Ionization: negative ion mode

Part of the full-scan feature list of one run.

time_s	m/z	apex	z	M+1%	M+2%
228	770.225	1.0e2	-	-	-
228	206.055	8.3e1	-	-	-
228	443.048	7.5e1	-	-	-
229	551.180	3.5e2	1	28	-
229	756.212	3.1e1	-	-	-
232	593.153	8.7e2	1	31	-
232	164.895	3.8e1	-	-	-
232	161.894	3.7e1	-	-	-
232	146.900	3.3e1	-	-	-
232	248.939	3.1e1	-	-	-
234	143.901	2.6e1	-	-	-
235	551.180	7.3e2	1	28	-
235	678.064	3.6e1	-	-	-
236	389.125	6.0e2	-	-	-
236	385.114	3.8e2	-	-	-
237	769.003	3.0e1	-	-	-
237	673.102	2.8e1	-	-	-
237	885.088	2.6e1	-	-	-
238	609.148	2.1e4	-	-	-
238	711.076	9.7e2	1	33	50
238	607.132	4.8e2	-	-	-
238	681.247	2.6e2	-	-	-
238	737.030	2.5e2	1	33	-
238	709.073	2.4e2	-	-	-
238	735.032	2.0e2	-	-	-
238	736.029	1.6e2	-	-	-
238	750.071	1.6e2	-	-	-
238	754.041	1.5e2	-	-	-
238	733.034	8.5e1	-	-	-
238	1292.432	6.6e1	-	-	-
238	704.071	6.1e1	-	-	-
238	809.967	5.8e1	-	-	-
238	641.140	4.8e1	-	-	-
239	667.190	2.6e2	-	-	-
239	668.202	9.4e1	-	-	-
239	810.978	7.8e1	-	-	-
240	389.126	4.6e2	-	-	-
240	551.178	4.5e2	-	-	-
240	307.086	3.1e2	-	-	-
240	917.245	4.1e1	-	-	-
241	879.337	3.1e1	-	-	-
241	250.943	2.7e1	-	-	-
243	747.255	8.0e1	-	-	-
244	579.137	1.8e3	1	32	-
244	626.148	5.5e2	-	-	-
244	681.065	3.2e2	-	-	-
244	683.059	1.6e2	-	-	-
244	749.020	3.8e1	-	-	-
244	729.064	2.8e1	-	-	-
245	755.207	2.3e2	1	38	-
246	267.088	2.2e2	-	-	-
246	709.201	1.7e2	-	-	-
247	146.898	3.4e1	-	-	-
248	667.188	7.2e1	-	-	-
249	389.127	1.1e2	-	-	-
249	156.896	5.2e1	-	-	-
250	551.179	1.8e2	1	32	-
251	159.894	6.2e1	-	-	-
251	158.894	4.8e1	-	-	-
251	161.895	4.3e1	-	-	-
253	843.000	7.5e1	-	-	-
254	1187.816	1.5e3	-	-	-
254	402.090	1.2e3	1	21	-
254	996.257	7.6e2	1	47	-
254	738.054	3.4e2	-	-	-
254	597.391	1.1e2	-	-	-
254	598.067	7.2e1	-	-	-
254	651.080	4.7e1	-	-	-
254	1285.291	4.3e1	-	-	-
255	593.152	4.5e4	1	36	-
255	1187.322	3.3e4	1	64	12
255	593.908	3.3e3	1	7	6
255	593.745	2.8e3	-	-	-
255	1781.488	2.7e3	1	135	65
255	595.176	2.4e3	1	25	5
255	593.539	1.1e3	-	-	-
255	736.050	3.7e2	-	-	-
255	1513.360	2.8e2	1	61	-
255	1837.417	2.8e2	1	78	79
255	1213.777	2.0e2	2	116	-
255	1808.939	1.6e2	2	164	-
255	1331.218	1.4e2	1	81	-
255	711.094	1.4e2	-	-	-
255	1811.943	1.4e2	-	-	-
255	596.595	1.3e2	-	-	-
255	1547.330	1.2e2	-	-	-
255	656.153	1.0e2	-	-	-
255	1846.427	9.9e1	-	-	-
255	1842.423	8.1e1	-	-	-
255	1509.850	8.0e1	-	-	-
255	1212.282	6.8e1	-	-	-
255	447.096	6.0e1	-	-	-
256	741.068	4.5e2	-	-	-
256	1243.246	4.1e2	1	62	-
256	735.054	2.4e2	-	-	-
256	692.080	2.2e2	-	-	-
256	688.078	7.7e1	1	57	-
256	619.607	5.3e1	-	-	-
256	793.998	4.7e1	-	-	-
257	695.084	8.5e2	1	37	51
